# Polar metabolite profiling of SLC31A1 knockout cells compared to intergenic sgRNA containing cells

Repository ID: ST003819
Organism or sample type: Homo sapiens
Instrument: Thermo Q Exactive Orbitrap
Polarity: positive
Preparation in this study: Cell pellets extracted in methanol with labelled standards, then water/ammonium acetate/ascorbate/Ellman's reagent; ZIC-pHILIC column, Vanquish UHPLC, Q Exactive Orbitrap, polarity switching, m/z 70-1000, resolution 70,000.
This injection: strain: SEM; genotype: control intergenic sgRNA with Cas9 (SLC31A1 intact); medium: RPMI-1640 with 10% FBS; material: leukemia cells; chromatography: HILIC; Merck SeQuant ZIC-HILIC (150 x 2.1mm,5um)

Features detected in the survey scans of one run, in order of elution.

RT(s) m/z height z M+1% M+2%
439 130.159 4.2e5 - - -
439 168.029 2.8e5 - - -
439 199.180 1.4e5 - - -
439 298.091 1.2e5 - - -
440 116.061 3.2e5 - - -
440 103.955 1.6e5 - - -
440 456.916 1.1e5 - - -
441 170.045 6.0e5 - - -
441 354.202 4.0e5 - - -
441 155.010 3.6e5 - - -
441 191.164 2.6e5 - - -
441 778.513 2.3e5 - - -
441 186.160 1.8e5 - - -
441 145.985 1.7e5 - - -
441 253.180 1.3e5 - - -
442 219.019 2.4e5 - - -
442 74.072 2.1e5 - - -
444 327.158 7.3e5 - - -
444 121.087 5.4e5 - - -
444 779.516 2.2e5 - - -
444 237.148 1.6e5 - - -
444 221.017 1.3e5 - - -
445 176.092 6.7e5 - - -
445 122.088 5.2e5 - - -
445 122.120 3.1e5 - - -
445 257.149 2.2e5 - - -
445 160.034 1.9e5 - - -
445 123.091 1.9e5 - - -
445 378.996 1.2e5 - - -
445 71.073 1.1e5 - - -
445 98.984 1.1e5 - - -
446 122.080 6.5e5 - - -
446 122.081 4.6e5 - - -
446 231.134 3.9e5 - - -
446 163.111 3.8e5 - - -
446 381.136 2.3e5 - - -
446 329.047 2.0e5 - - -
446 310.176 1.5e5 - - -
446 100.076 1.3e5 - - -
446 506.347 1.3e5 - - -
446 192.131 1.2e5 - - -
447 241.154 1.0e6 1 16 -
447 116.063 4.5e5 - - -
447 194.048 3.6e5 - - -
447 158.092 3.4e5 - - -
447 116.053 3.0e5 - - -
447 122.049 2.9e5 - - -
447 179.081 2.6e5 - - -
447 289.055 1.5e5 - - -
447 80.049 1.1e5 - - -
448 116.085 4.2e5 - - -
448 116.059 3.8e5 - - -
448 116.081 2.9e5 - - -
448 498.280 2.4e5 - - -
448 324.092 2.2e5 - - -
448 166.050 2.1e5 - - -
449 98.071 5.0e5 - - -
449 194.102 2.7e5 - - -
449 224.128 1.6e5 - - -
450 786.161 2.0e5 - - -
450 171.138 1.6e5 - - -
452 146.980 9.4e5 - - -
452 125.107 1.6e5 - - -
452 195.038 1.1e5 - - -
453 155.045 1.0e6 - - -
453 295.057 2.5e5 - - -
453 237.109 2.2e5 - - -
453 243.965 1.8e5 - - -
453 97.991 1.1e5 - - -
454 189.123 5.9e5 - - -
454 95.024 4.9e5 - - -
454 196.072 3.8e5 - - -
454 230.077 2.6e5 - - -
454 202.082 2.5e5 - - -
454 168.077 2.5e5 - - -
454 172.108 1.6e5 - - -
454 186.040 1.1e5 - - -
454 153.051 1.1e5 - - -
454 251.046 1.0e5 - - -
455 185.092 8.9e5 - - -
455 440.942 4.1e5 - - -
455 140.082 3.1e5 - - -
455 186.087 2.2e5 - - -
455 228.098 1.9e5 - - -
455 126.066 1.5e5 - - -
455 182.092 1.5e5 - - -
455 127.087 1.3e5 - - -
457 173.081 6.4e5 - - -
457 129.064 5.5e5 - - -
457 151.050 2.8e5 - - -
457 192.101 2.2e5 - - -
457 192.077 1.8e5 - - -
457 233.065 1.8e5 - - -
457 121.065 1.7e5 - - -
457 430.239 1.6e5 - - -
457 223.108 1.4e5 - - -
457 236.072 1.3e5 - - -
457 209.053 1.1e5 - - -
459 230.066 4.7e5 - - -
459 118.065 3.6e5 - - -
